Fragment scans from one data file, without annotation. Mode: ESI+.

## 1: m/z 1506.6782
m=69.0341 h=73
m=70.0657 h=326
m=84.0450 h=103
m=86.0971 h=1000
m=87.0999 h=30
m=89.0603 h=89
m=102.1287 h=28
m=120.0817 h=66
m=129.1033 h=40
m=131.0821 h=148
m=137.0243 h=146
m=166.0512 h=31
m=194.0459 h=79
m=218.1139 h=37
m=243.0899 h=51
m=283.2645 h=22
m=744.8570 h=28
m=753.8526 h=19
m=764.8525 h=259
m=765.3542 h=163
m=772.8375 h=65
m=773.3362 h=41
m=779.3125 h=224
m=779.8147 h=145
m=790.3051 h=62
m=790.8052 h=42
m=798.2899 h=103
m=798.7888 h=56

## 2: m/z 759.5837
m=57.0705 h=47
m=69.0706 h=70
m=70.0657 h=326
m=72.0814 h=205
m=84.0816 h=88
m=84.9604 h=430
m=86.0971 h=1000
m=87.0999 h=30
m=89.0603 h=89
m=102.1287 h=28
m=110.0716 h=11
m=116.0718 h=18
m=120.0817 h=66
m=129.1033 h=40
m=131.0821 h=148
m=132.0994 h=11
m=133.0870 h=38
m=136.0769 h=19
m=137.0243 h=146
m=143.1191 h=10
m=166.0512 h=31
m=194.0459 h=79
m=218.1139 h=37
m=229.1544 h=11
m=243.0899 h=51
m=283.2645 h=22
m=332.1587 h=17

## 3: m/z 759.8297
m=57.0705 h=44
m=69.0705 h=77
m=84.9604 h=387
m=86.0970 h=1000
m=87.1000 h=30
m=89.0605 h=79
m=102.1286 h=23
m=131.0821 h=138
m=136.0771 h=18
m=137.0244 h=135
m=166.0513 h=28
m=194.0459 h=62
m=218.1145 h=39
m=243.0898 h=41
m=283.2643 h=15
m=332.1594 h=14

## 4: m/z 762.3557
m=69.0706 h=70
m=70.0657 h=326
m=84.0450 h=14
m=84.0816 h=88
m=86.0971 h=1000
m=87.0999 h=30
m=89.0603 h=89
m=102.1287 h=28
m=116.0718 h=18
m=120.0817 h=66
m=129.1033 h=40
m=131.0821 h=148
m=132.0994 h=11
m=136.0769 h=19
m=137.0243 h=146
m=166.0512 h=31
m=194.0459 h=79
m=218.1139 h=37
m=229.1544 h=11
m=243.0899 h=51
m=283.2645 h=22
m=332.1587 h=17

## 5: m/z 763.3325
m=89.0603 h=604
m=97.9701 h=35
m=102.1287 h=193
m=131.0821 h=1000
m=137.0243 h=991
m=138.0278 h=39
m=166.0512 h=211
m=194.0459 h=533
m=195.0492 h=21
m=218.1139 h=252
m=229.1544 h=75
m=243.0899 h=344
m=244.0917 h=25
m=263.1404 h=54
m=283.2645 h=149
m=314.1492 h=22
m=332.1587 h=118
m=490.2318 h=35
m=657.3348 h=38
m=657.8250 h=23
m=676.3220 h=63
m=676.8225 h=34
m=744.8570 h=192
m=745.3563 h=112
m=753.8526 h=129
m=754.3577 h=70
m=756.8592 h=90
m=757.3561 h=54

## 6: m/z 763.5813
m=69.0706 h=70
m=70.0657 h=326
m=84.0450 h=14
m=84.0816 h=88
m=86.0971 h=1000
m=87.0999 h=30
m=89.0603 h=89
m=102.1287 h=28
m=110.0716 h=11
m=116.0718 h=18
m=120.0817 h=66
m=129.1033 h=40
m=131.0821 h=148
m=132.0994 h=11
m=137.0243 h=146
m=143.1191 h=10
m=166.0512 h=31
m=194.0459 h=79
m=218.1139 h=37
m=229.1544 h=11
m=243.0899 h=51
m=283.2645 h=22
m=332.1587 h=17

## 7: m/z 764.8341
m=69.0706 h=70
m=86.0971 h=1000
m=87.0999 h=30
m=131.0821 h=148
m=137.0243 h=146
m=166.0512 h=31
m=194.0459 h=79
m=218.1139 h=37
m=243.0899 h=51
m=332.1587 h=17

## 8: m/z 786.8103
m=69.0705 h=61
m=70.0657 h=339
m=84.0815 h=102
m=86.0971 h=1000
m=87.1004 h=28
m=89.0604 h=100
m=116.0715 h=21
m=120.0821 h=60
m=129.1038 h=38
m=131.0825 h=155
m=136.0763 h=29
m=137.0241 h=150
m=166.0522 h=32
m=194.0463 h=84
m=218.1149 h=38
m=229.1552 h=12
m=243.0898 h=44
m=283.2646 h=22
m=332.1595 h=11
m=744.8541 h=25
m=745.3539 h=17
m=753.8516 h=15
m=764.8530 h=236
m=765.3541 h=151
m=772.8376 h=63
m=773.3380 h=33
m=779.3129 h=239
m=779.8145 h=159

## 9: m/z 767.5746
m=57.0705 h=47
m=70.0657 h=326
m=84.0816 h=88
m=84.9604 h=430
m=86.0971 h=1000
m=87.0999 h=30
m=89.0603 h=89
m=102.1287 h=28
m=110.0716 h=11
m=116.0718 h=18
m=120.0817 h=66
m=129.1033 h=40
m=131.0821 h=148
m=132.0994 h=11
m=136.0769 h=19
m=137.0243 h=146
m=166.0512 h=31
m=194.0459 h=79
m=218.1139 h=37
m=229.1544 h=11
m=243.0899 h=51
m=283.2645 h=22
m=332.1587 h=17

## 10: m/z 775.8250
m=69.0706 h=70
m=84.0450 h=14
m=84.0816 h=88
m=86.0971 h=1000
m=87.0999 h=30
m=89.0603 h=89
m=110.0716 h=11
m=116.0718 h=18
m=120.0817 h=66
m=129.1033 h=40
m=131.0821 h=148
m=132.0994 h=11
m=136.0769 h=19
m=137.0243 h=146
m=166.0512 h=31
m=194.0459 h=79
m=218.1139 h=37
m=229.1544 h=11
m=243.0899 h=51
m=283.2645 h=22
m=332.1587 h=17

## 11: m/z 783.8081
m=57.0705 h=44
m=69.0705 h=77
m=84.0451 h=18
m=84.0814 h=80
m=84.9604 h=387
m=86.0970 h=1000
m=87.1000 h=30
m=89.0605 h=79
m=102.1286 h=23
m=131.0821 h=138
m=137.0244 h=135
m=166.0513 h=28
m=194.0459 h=62
m=218.1145 h=39
m=243.0898 h=41
m=283.2643 h=15
m=332.1594 h=14

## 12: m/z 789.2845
m=84.0450 h=34
m=84.0816 h=205
m=84.9604 h=1000
m=87.0999 h=70
m=89.0603 h=207
m=102.0562 h=17
m=102.1287 h=66
m=116.0718 h=42
m=131.0821 h=343
m=132.0994 h=27
m=136.0769 h=43
m=137.0243 h=340
m=138.0278 h=13
m=166.0512 h=72
m=194.0459 h=183
m=218.1139 h=86
m=229.1544 h=26
m=243.0899 h=118
m=263.1404 h=18
m=283.2645 h=51
m=332.1587 h=40
